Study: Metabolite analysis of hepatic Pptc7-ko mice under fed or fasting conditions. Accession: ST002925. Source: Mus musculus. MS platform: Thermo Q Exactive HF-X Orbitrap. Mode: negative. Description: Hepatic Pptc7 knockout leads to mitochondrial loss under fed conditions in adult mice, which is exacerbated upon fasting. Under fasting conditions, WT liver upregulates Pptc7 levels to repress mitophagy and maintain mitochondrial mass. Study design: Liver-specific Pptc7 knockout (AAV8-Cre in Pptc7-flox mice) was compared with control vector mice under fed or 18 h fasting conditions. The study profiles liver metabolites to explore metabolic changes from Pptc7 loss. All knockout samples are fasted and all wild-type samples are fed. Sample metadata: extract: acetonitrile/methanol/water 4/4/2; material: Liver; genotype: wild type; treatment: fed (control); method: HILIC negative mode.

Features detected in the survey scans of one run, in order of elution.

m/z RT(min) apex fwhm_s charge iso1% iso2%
140.9855 8.98 9.9e5 13 - - -
299.0058 8.99 5.3e6 37 - - -
203.0224 8.99 2.9e6 59 1 8 -
75.0077 8.99 2.3e6 8 - - -
374.9918 8.99 1.5e6 47 1 16 -
129.0183 9.00 1.4e6 7 - - -
219.0065 9.01 5.8e5 59 - - -
116.0342 9.03 1.0e6 2 - - -
141.0465 9.03 8.5e5 11 - - -
220.9953 9.04 1.0e6 59 - - -
148.9056 9.04 6.5e5 9 - - -
99.0077 9.05 1.3e6 5 - - -
116.0244 9.06 1.8e6 5 - - -
84.9501 9.07 1.7e6 21 - - -
85.0284 9.07 9.6e5 4 - - -
85.0033 9.08 1.2e6 11 - - -
127.0007 9.11 1.6e6 3 - - -
146.0813 9.13 1.1e6 5 - - -
99.0077 9.13 1.0e6 3 - - -
114.9352 9.14 1.2e6 6 - - -
140.9074 9.15 1.9e6 5 - - -
95.0127 9.15 1.0e6 5 - - -
103.0390 9.15 8.3e5 10 - - -
108.9953 9.15 6.9e5 2 - - -
141.1264 9.15 6.0e5 6 - - -
88.9689 9.15 5.9e5 7 - - -
108.9954 9.19 1.8e6 3 - - -
95.0127 9.19 1.6e6 2 - - -
120.0373 9.19 1.6e6 24 - - -
216.0355 9.21 4.5e6 18 - - -
75.0077 9.21 2.6e6 9 - - -
198.0741 9.21 1.8e6 6 1 8 -
255.0718 9.21 1.4e6 6 1 11 -
321.0799 9.21 1.0e6 19 1 14 -
114.9352 9.21 7.5e5 4 - - -
274.0606 9.22 2.0e6 5 1 10 -
258.0830 9.22 1.3e6 5 1 14 15
269.0875 9.22 1.3e6 14 - - -
350.0888 9.22 9.1e5 4 - - -
293.0313 9.22 6.8e5 6 - - -
